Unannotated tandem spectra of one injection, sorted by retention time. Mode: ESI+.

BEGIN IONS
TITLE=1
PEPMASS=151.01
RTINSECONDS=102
64.9274 475
89.0595 200
123.9634 83
127.9952 999
151.0112 269
END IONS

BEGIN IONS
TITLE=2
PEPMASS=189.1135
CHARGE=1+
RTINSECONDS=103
62.9819 278
64.9274 34
66.0341 377
107.0604 999
147.1395 32
148.0866 401
189.1129 684
END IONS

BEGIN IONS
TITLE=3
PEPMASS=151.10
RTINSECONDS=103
64.9274 489
81.0447 47
89.0595 261
127.9955 999
131.1558 44
END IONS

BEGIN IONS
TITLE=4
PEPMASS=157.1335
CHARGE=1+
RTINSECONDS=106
52.9909 46
55.0546 63
57.9661 44
70.0655 335
72.0810 84
76.9858 49
96.0808 225
97.0756 47
113.1077 999
114.0910 209
END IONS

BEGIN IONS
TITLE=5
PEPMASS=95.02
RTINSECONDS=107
53.9977 999
54.0343 842
67.0294 25
68.0496 33
END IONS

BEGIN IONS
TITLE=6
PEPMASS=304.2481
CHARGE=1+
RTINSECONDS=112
53.0023 50
55.0547 121
69.0700 771
83.0858 22
111.1164 999
199.1683 124
END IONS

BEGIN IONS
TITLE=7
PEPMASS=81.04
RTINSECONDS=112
53.9977 369
54.0342 999
END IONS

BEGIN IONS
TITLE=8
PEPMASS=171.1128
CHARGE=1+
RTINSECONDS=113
55.0546 71
57.0573 100
72.0446 225
83.0851 70
84.0809 86
89.0707 86
100.1115 26
108.0804 72
125.1076 999
171.1133 774
END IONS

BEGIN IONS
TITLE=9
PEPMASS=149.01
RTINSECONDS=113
59.0493 43
62.9294 538
73.0649 115
105.0334 26
121.9667 112
125.9976 999
END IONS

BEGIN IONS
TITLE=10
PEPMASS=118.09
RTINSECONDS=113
58.0655 999
58.9153 98
59.0730 523
END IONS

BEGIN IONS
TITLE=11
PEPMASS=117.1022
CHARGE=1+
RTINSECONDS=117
72.0446 503
74.0964 999
86.9018 67
100.0753 486
100.1115 78
106.9889 60
117.1026 143
END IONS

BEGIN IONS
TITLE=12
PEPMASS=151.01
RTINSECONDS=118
62.9089 41
64.9273 587
89.0595 124
123.9648 72
127.9955 999
144.9565 58
151.0113 203
END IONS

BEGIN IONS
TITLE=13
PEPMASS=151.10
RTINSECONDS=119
64.9274 481
89.0595 85
121.1013 48
127.9956 999
END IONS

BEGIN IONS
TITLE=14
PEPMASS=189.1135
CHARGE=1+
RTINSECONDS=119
62.9819 150
66.0341 477
106.8537 39
107.0604 999
123.9649 39
144.9169 36
148.0873 412
189.1129 771
END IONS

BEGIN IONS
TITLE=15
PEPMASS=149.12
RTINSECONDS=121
59.0493 49
62.9294 641
73.0650 115
78.0194 31
121.9667 60
123.9819 28
125.9975 999
END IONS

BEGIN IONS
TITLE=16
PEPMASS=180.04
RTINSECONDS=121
56.9652 999
83.9641 30
97.9911 78
105.0334 209
108.0346 34
116.0023 67
152.0605 41
END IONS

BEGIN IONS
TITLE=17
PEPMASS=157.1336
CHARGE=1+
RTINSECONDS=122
58.0655 55
70.0650 504
96.0809 320
99.1026 70
113.1070 999
114.0911 60
149.9434 70
END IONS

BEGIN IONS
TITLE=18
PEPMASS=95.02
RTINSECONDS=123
53.9977 999
54.0343 752
67.0288 27
68.0496 40
END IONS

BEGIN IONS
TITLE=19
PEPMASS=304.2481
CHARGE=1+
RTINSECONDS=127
53.0026 50
55.0544 114
69.0700 824
83.0851 47
111.1164 999
199.1687 157
END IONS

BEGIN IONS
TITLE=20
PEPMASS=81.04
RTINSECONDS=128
53.9978 371
54.0343 999
65.0307 22
71.0662 23
END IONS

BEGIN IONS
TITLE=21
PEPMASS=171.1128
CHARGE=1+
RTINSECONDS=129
55.0542 81
57.0577 78
72.0445 244
84.0809 107
89.0707 91
100.1115 32
108.0804 111
112.0757 35
125.1075 999
171.1131 834
END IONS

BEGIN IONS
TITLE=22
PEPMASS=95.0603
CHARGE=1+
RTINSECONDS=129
53.9977 999
54.0342 751
68.0496 28
95.0600 235
END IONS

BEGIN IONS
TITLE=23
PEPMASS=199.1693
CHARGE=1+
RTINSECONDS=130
53.0023 87
55.0543 140
57.0700 21
69.0700 999
85.1007 22
111.1164 746
158.1530 97
END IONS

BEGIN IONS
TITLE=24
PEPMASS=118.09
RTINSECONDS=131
52.9569 123
58.0655 999
59.0730 618
END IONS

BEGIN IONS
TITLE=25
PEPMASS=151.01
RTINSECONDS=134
50.9671 43
59.0437 61
64.9274 706
89.0595 239
107.8580 58
123.9648 198
127.9954 999
151.0113 284
END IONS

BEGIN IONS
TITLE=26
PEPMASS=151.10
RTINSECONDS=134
50.9748 36
64.9274 499
89.0595 234
117.9291 53
123.9636 68
127.9956 999
END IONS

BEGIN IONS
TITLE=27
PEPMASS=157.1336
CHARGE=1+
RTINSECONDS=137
58.0123 41
58.0651 93
59.0261 46
70.0650 362
72.0805 59
88.0754 45
96.0809 210
104.1397 49
113.1070 999
114.0912 225
END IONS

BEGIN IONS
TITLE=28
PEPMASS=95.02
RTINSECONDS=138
53.9978 999
54.0343 888
67.0294 20
68.0496 41
END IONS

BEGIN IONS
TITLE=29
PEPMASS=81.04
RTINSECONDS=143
53.9977 346
54.0343 999
END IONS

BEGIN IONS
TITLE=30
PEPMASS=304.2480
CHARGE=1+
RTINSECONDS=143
53.0027 41
55.0547 129
69.0699 757
83.0858 23
91.0543 41
111.1163 999
199.1682 120
END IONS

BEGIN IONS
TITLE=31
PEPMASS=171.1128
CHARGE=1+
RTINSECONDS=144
55.0543 86
57.0574 120
72.0446 256
84.0810 42
89.0707 151
100.1125 31
108.0805 89
112.0758 38
125.1077 999
171.1133 848
END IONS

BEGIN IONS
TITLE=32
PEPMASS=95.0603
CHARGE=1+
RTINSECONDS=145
53.9978 999
54.0343 725
67.0289 22
68.0496 38
95.0601 256
END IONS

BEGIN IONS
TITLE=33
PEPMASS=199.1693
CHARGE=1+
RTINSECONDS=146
53.0026 100
55.0547 141
64.0239 20
69.0700 999
83.0851 41
111.0187 21
111.1163 578
158.1549 83
END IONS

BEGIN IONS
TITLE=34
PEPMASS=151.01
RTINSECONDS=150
64.9275 431
82.0596 40
89.0595 97
127.9956 999
151.0114 194
END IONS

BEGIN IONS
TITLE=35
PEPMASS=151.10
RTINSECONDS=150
58.0596 40
62.9274 41
64.9275 462
89.0595 110
127.9957 999
END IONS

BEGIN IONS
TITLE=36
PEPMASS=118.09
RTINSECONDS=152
58.0655 325
59.0730 136
80.8871 53
118.0860 999
END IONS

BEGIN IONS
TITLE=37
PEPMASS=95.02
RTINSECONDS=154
53.9978 999
54.0343 839
68.0496 28
END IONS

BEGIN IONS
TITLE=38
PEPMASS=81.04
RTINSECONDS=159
53.9978 335
54.0343 999
END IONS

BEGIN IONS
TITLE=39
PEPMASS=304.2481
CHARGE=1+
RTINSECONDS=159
53.0024 51
55.0547 102
69.0700 724
83.0850 35
91.0542 50
111.1164 999
199.1687 130
END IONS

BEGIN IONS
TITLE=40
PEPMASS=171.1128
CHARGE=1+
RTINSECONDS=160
55.0546 82
57.0573 98
72.0445 258
84.0809 44
89.0707 130
108.0804 89
112.0757 35
114.0911 32
125.1074 999
171.1131 855
END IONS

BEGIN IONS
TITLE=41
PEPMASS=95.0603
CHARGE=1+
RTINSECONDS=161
53.9978 999
54.0343 846
67.0288 21
68.0496 41
95.0600 205
END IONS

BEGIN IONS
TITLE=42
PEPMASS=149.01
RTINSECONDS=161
59.0493 49
62.9294 546
73.0649 99
93.0785 23
104.0057 25
121.9667 118
125.9976 999
END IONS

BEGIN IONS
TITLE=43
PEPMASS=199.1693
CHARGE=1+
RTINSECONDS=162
53.0026 99
55.0548 140
69.0700 999
71.0491 20
74.0964 33
83.0858 24
111.1164 647
158.1548 79
END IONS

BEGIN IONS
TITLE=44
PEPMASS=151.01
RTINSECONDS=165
64.9274 450
89.0595 291
119.9180 44
127.9954 999
151.0113 118
END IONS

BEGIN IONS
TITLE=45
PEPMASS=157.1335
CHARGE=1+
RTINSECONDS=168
57.0704 44
58.0655 55
70.0649 439
72.0810 72
79.0984 40
90.9415 42
96.0809 214
113.1078 999
114.0911 270
157.1336 70
END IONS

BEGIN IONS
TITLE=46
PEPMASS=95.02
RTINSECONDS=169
53.9977 999
54.0342 700
END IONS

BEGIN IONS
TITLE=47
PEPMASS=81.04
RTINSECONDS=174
53.9977 379
54.0343 999
END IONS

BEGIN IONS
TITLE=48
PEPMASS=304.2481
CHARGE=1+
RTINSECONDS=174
53.0023 50
55.0547 127
69.0700 709
91.0543 61
111.1163 999
199.1680 137
END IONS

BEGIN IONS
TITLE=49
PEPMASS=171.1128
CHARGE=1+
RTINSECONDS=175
55.0542 116
57.0573 101
72.0445 252
83.0858 33
84.0809 99
89.0707 134
108.0804 83
125.1077 982
154.0866 34
171.1133 999
END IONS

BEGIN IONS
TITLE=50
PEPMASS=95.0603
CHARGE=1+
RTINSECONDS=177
53.9977 999
54.0342 797
68.0496 22
95.0601 199
END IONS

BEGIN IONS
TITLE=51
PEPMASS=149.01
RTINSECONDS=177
59.0493 35
62.9294 464
73.0649 80
121.9667 46
125.9976 999
142.0352 21
149.0139 233
END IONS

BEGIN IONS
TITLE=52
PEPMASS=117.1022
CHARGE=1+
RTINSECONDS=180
59.0493 123
72.0444 624
74.0964 999
100.0755 551
113.8718 75
117.1026 118
END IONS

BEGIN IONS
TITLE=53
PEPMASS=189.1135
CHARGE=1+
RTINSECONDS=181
51.8970 35
62.9819 216
64.9274 78
66.0340 560
107.0603 999
133.8742 41
148.0868 524
189.1126 868
END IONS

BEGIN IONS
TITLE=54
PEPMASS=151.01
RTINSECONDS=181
50.9648 47
60.8934 48
62.9890 48
64.9275 512
71.9523 57
87.0626 66
89.0595 277
123.9649 82
127.9957 999
151.0114 330
END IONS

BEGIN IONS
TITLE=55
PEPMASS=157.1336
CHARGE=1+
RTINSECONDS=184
55.0546 39
70.0649 284
72.0810 71
83.0090 39
88.0753 49
96.0808 180
113.1068 999
114.0911 194
157.1336 58
END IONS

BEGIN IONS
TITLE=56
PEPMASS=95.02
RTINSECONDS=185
53.9977 999
54.0343 986
67.0289 25
68.0496 34
END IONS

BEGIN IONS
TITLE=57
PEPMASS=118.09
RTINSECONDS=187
58.0651 999
59.0730 376
110.8790 196
110.9211 175
111.9487 193
END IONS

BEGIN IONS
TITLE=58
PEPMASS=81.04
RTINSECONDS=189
53.9977 389
54.0343 999
END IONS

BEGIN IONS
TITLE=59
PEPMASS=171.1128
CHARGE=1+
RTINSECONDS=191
55.0546 81
57.0573 91
72.0445 256
83.0857 28
84.0809 86
89.0707 132
108.0804 105
125.1076 999
154.0866 41
171.1132 762
END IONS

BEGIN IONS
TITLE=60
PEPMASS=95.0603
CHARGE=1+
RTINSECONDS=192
53.9977 999
54.0342 763
67.0293 21
68.0496 27
95.0599 206
END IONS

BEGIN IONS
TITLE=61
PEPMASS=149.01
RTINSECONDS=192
59.0493 37
62.9293 456
73.0649 84
107.9866 23
121.9653 90
123.0573 24
125.9975 999
END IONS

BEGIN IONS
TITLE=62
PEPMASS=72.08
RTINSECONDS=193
51.2635 25
52.3424 20
55.0547 233
57.0577 140
72.0810 999
END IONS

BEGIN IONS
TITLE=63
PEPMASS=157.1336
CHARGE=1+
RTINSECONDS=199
58.0655 90
70.0650 478
72.0810 97
77.8914 55
96.0809 385
113.1069 999
114.0911 106
END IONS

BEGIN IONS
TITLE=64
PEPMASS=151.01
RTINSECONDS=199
64.9274 461
89.0596 166
127.9957 999
151.0132 105
END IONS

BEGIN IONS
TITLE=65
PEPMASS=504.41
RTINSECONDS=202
55.0183 694
73.0288 35
89.0055 466
105.0008 43
115.0214 142
128.8806 34
135.9145 35
143.0162 999
161.0269 48
END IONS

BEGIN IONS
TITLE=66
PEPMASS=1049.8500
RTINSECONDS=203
89.0053 316
91.0015 132
115.0215 131
143.0162 999
144.0191 239
145.0123 274
161.0266 111
329.2129 160
330.2169 107
331.2165 87
END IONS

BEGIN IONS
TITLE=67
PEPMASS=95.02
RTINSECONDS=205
53.9977 999
54.0343 724
67.0294 27
END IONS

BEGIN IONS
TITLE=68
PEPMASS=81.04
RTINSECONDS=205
53.9977 390
54.0342 999
END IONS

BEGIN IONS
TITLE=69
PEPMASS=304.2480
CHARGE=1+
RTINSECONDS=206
53.0026 49
55.0547 130
69.0700 750
91.0542 60
111.1164 999
199.1686 131
END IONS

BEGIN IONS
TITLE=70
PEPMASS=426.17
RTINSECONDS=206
152.0622 199
153.0667 112
180.0790 243
181.0848 254
191.0690 114
205.0767 262
206.0800 361
207.0910 690
208.0953 999
380.1576 201
END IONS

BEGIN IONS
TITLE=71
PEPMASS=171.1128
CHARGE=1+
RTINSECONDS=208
55.0547 65
72.0445 351
83.0851 42
84.0809 42
89.0707 155
108.0804 108
112.0026 31
112.0757 43
125.1075 999
171.1132 780
END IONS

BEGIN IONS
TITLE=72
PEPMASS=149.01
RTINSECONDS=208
59.0493 53
62.9293 523
66.0706 38
73.0643 100
125.9975 999
END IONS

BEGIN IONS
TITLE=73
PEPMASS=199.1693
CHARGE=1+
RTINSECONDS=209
53.0026 38
55.0546 136
57.0700 27
69.0699 999
83.0851 21
111.1174 691
158.1549 76
END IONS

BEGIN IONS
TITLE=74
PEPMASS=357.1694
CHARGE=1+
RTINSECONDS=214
65.0387 106
67.0544 27
83.0492 22
91.0543 390
109.0644 27
119.0496 999
END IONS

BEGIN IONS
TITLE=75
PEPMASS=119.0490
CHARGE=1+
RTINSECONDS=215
65.0386 293
67.0539 46
83.0255 55
91.0543 999
119.0495 446
END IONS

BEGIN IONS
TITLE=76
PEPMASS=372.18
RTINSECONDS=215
55.0546 65
65.0387 92
83.0492 266
91.0543 384
105.0702 71
109.0655 26
119.0497 999
219.1023 265
235.0965 52
END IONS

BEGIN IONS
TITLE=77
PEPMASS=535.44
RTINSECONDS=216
55.0183 240
91.0016 106
145.0125 202
387.1781 100
432.2333 86
515.4120 999
516.4125 339
517.4158 107
532.4372 967
533.4407 346
END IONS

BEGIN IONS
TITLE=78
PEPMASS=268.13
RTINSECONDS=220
65.0387 49
69.0335 46
91.0544 158
92.0572 105
98.9839 999
116.9946 54
119.0496 240
120.0527 271
121.0647 43
122.0690 49
END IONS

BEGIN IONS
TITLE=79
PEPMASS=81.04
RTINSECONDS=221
53.9977 373
54.0343 999
END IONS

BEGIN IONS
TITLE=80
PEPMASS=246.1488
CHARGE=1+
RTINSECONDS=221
94.0650 286
104.0490 27
111.0443 999
146.0600 177
155.0344 23
158.0965 92
186.0909 184
204.1026 122
246.1490 116
END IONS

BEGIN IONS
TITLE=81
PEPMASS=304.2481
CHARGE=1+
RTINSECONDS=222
53.0027 64
55.0547 105
69.0700 659
83.0858 25
111.1164 999
199.1684 138
END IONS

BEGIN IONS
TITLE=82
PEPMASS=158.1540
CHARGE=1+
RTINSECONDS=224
57.0700 137
70.0649 35
72.0804 46
98.0970 23
102.0911 393
110.1112 23
114.0911 21
117.1027 23
158.1549 999
END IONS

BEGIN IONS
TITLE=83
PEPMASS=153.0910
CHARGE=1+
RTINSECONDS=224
55.0183 46
55.0547 46
67.0544 35
91.0543 87
93.0696 266
95.0495 54
111.0806 999
117.0342 33
153.0902 135
END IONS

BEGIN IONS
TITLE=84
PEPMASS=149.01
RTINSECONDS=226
54.0628 27
59.0493 54
62.9294 502
73.0644 81
77.9946 30
87.9907 36
119.9044 34
121.9667 62
125.9976 999
149.0126 200
END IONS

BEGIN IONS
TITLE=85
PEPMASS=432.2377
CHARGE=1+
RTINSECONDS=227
53.0390 65
69.0335 102
79.0546 51
91.0544 100
93.0700 164
105.0702 999
119.0486 64
121.0647 250
147.0649 45
267.1212 37
END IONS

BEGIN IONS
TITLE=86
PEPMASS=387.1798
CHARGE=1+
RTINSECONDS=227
53.0390 78
69.0335 50
79.0545 114
91.0544 89
93.0701 90
95.0488 22
103.0547 77
105.0702 999
119.0497 85
121.0647 105
END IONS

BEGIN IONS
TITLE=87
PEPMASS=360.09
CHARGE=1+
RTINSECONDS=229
53.0389 32
65.0387 40
91.0543 32
109.0105 275
121.0646 150
136.0212 999
164.0156 440
192.0116 141
194.0269 92
210.0221 281
END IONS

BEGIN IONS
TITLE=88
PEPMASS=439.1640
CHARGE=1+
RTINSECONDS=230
152.0624 197
165.0708 133
180.0813 331
190.0660 236
192.0801 151
205.0767 349
206.0834 183
207.0915 999
235.0964 189
375.1387 97
END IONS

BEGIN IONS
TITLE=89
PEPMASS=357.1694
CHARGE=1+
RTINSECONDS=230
65.0388 107
67.0544 25
83.0492 30
91.0544 348
109.0644 21
119.0497 999
END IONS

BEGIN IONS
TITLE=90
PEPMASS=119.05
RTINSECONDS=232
65.0387 274
79.9853 31
91.0544 999
119.0497 316
END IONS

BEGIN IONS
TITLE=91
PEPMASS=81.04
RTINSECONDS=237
53.9978 364
54.0343 999
END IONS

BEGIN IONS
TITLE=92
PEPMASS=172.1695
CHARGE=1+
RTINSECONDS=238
53.0023 23
57.0702 93
60.0444 165
74.0964 13
116.1067 194
124.0172 6
130.1587 151
172.1693 999
END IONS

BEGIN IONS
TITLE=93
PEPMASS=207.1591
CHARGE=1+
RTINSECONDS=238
53.0026 45
55.0546 24
57.0701 87
59.0494 156
73.0649 999
83.0599 45
89.0594 211
101.0964 47
124.0867 60
165.1130 67
END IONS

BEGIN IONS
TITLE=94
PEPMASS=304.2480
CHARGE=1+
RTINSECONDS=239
53.0027 71
55.0547 117
69.0700 779
83.0851 46
111.1163 999
199.1678 128
END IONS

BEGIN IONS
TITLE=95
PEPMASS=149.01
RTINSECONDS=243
54.9920 24
59.0494 33
62.9294 593
73.0650 59
105.0335 35
121.9668 71
125.9977 999
139.0688 31
END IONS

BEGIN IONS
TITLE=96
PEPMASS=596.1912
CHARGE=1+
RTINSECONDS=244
58.0655 132
65.0387 31
109.0104 559
121.0647 43
136.0213 32
150.0371 742
178.0314 999
209.0759 91
328.1001 48
359.1433 683
END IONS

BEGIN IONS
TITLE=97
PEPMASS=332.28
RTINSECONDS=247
190.0656 295
191.0735 365
192.0800 208
193.0894 175
223.0623 130
225.0792 154
270.0600 999
298.0516 237
315.0790 709
316.0686 135
END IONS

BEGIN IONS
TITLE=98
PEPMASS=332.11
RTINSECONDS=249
179.0723 205
190.0660 326
191.0736 500
192.0797 239
193.0887 161
223.0623 123
225.0787 155
270.0559 999
298.0532 279
315.0793 839
END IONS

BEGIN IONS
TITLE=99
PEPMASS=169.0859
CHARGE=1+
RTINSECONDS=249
69.0335 398
81.0698 171
85.0650 108
99.0801 232
109.0644 551
111.0441 999
123.0805 499
127.0749 592
151.0745 218
169.0852 730
END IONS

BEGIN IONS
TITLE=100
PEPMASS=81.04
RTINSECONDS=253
53.0389 49
53.9977 428
54.0342 999
END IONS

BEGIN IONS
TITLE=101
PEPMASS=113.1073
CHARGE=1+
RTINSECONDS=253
56.0498 51
58.0652 135
67.0544 28
70.0651 999
72.0804 60
79.0538 28
81.0571 71
95.0602 196
96.0810 514
113.1069 352
END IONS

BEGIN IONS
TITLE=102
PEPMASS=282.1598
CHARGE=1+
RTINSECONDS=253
152.0623 29
165.0691 84
167.0722 34
179.0726 132
190.0661 21
191.0719 69
192.0802 340
193.0891 280
194.0958 999
237.1025 976
END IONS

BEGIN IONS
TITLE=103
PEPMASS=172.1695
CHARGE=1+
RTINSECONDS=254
53.0023 15
57.0701 94
60.0445 184
62.9293 9
67.0539 12
74.0964 15
112.0758 14
116.1067 215
130.1587 141
172.1693 999
END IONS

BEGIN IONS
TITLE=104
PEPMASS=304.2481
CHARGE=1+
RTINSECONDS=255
53.0023 52
55.0544 97
69.0701 693
111.1164 999
130.0502 48
199.1686 139
END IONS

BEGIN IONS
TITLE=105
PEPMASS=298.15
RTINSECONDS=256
152.0625 33
167.0721 85
179.0724 51
180.0813 999
182.0969 147
210.0917 242
253.0982 46
254.0827 294
END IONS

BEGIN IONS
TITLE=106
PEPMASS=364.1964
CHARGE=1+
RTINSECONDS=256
81.0696 132
85.0287 194
91.0543 359
93.0700 655
95.0127 157
95.0855 337
107.0856 935
135.1168 999
141.0178 241
153.1277 740
END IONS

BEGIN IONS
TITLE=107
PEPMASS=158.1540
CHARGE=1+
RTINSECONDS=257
53.0026 17
57.0701 164
59.0495 90
98.0960 15
102.0911 340
116.1066 13
158.1530 999
END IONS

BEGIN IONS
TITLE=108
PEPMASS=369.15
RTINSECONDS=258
105.0702 73
193.1196 802
199.0217 187
234.1455 21
369.1542 999
END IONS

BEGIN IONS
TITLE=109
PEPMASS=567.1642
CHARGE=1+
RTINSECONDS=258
107.0487 63
109.0104 284
117.0569 83
136.0212 349
150.0373 216
178.0316 186
180.0469 999
196.0438 89
314.0848 176
332.0930 76
END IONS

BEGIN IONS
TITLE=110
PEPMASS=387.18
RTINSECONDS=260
53.0390 63
69.0335 62
79.0545 104
91.0543 108
93.0700 92
95.0496 31
103.0545 59
105.0702 999
119.0498 117
121.0646 104
END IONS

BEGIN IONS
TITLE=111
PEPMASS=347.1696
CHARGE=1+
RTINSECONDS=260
67.0545 126
91.0543 360
93.0700 686
95.0126 235
95.0855 387
105.0700 137
107.0856 999
135.1168 957
141.0178 359
153.1277 760
END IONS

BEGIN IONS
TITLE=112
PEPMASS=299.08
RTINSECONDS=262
180.0815 557
181.0850 632
191.0742 913
192.0803 923
193.0893 625
225.0793 544
238.0681 951
239.0397 999
254.0633 710
284.0610 740
END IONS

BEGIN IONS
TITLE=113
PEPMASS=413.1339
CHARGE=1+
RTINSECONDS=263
165.0707 279
190.0661 86
191.0717 251
192.0802 999
193.0893 49
194.0957 192
220.0751 306
237.1025 237
279.1138 38
303.1143 43
END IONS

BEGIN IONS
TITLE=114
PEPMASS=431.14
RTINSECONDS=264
165.0706 44
179.0725 157
180.0813 822
192.0800 111
193.0892 272
194.0957 999
237.1025 46
238.0851 57
255.1115 470
256.0960 373
END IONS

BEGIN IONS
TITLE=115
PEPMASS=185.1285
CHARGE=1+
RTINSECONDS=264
69.0335 54
70.0650 151
98.0602 594
100.0755 53
125.1077 194
126.0916 999
143.1184 98
149.0419 30
167.0538 27
185.1291 196
END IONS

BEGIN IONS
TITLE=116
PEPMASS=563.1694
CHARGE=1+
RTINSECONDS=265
65.0388 75
109.0105 730
117.0569 60
150.0375 610
178.0316 999
207.0578 51
296.0714 75
298.0872 66
387.1353 159
563.1645 109
END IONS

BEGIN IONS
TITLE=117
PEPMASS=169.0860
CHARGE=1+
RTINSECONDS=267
69.0336 326
81.0696 223
85.0643 126
99.0802 140
109.0645 600
111.0442 999
123.0807 511
127.0750 642
151.0748 162
169.0849 726
END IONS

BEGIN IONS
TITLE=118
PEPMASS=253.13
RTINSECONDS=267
103.0388 37
152.0622 42
165.0711 25
167.0724 155
179.0726 52
180.0815 999
181.0890 24
182.0970 147
208.0761 71
210.0918 347
END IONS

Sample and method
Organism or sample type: Homo sapiens
Mass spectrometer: Q Exactive
Study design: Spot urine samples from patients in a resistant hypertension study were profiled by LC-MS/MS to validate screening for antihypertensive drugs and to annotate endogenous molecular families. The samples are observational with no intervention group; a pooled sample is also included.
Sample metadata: clinical group: resistant hypertension patients; extract: chloroform/methanol/water (1:3:1); smoking: ExSmoker; material: urine; method: pHILIC, Q Exactive, positive mode MS/MS
Data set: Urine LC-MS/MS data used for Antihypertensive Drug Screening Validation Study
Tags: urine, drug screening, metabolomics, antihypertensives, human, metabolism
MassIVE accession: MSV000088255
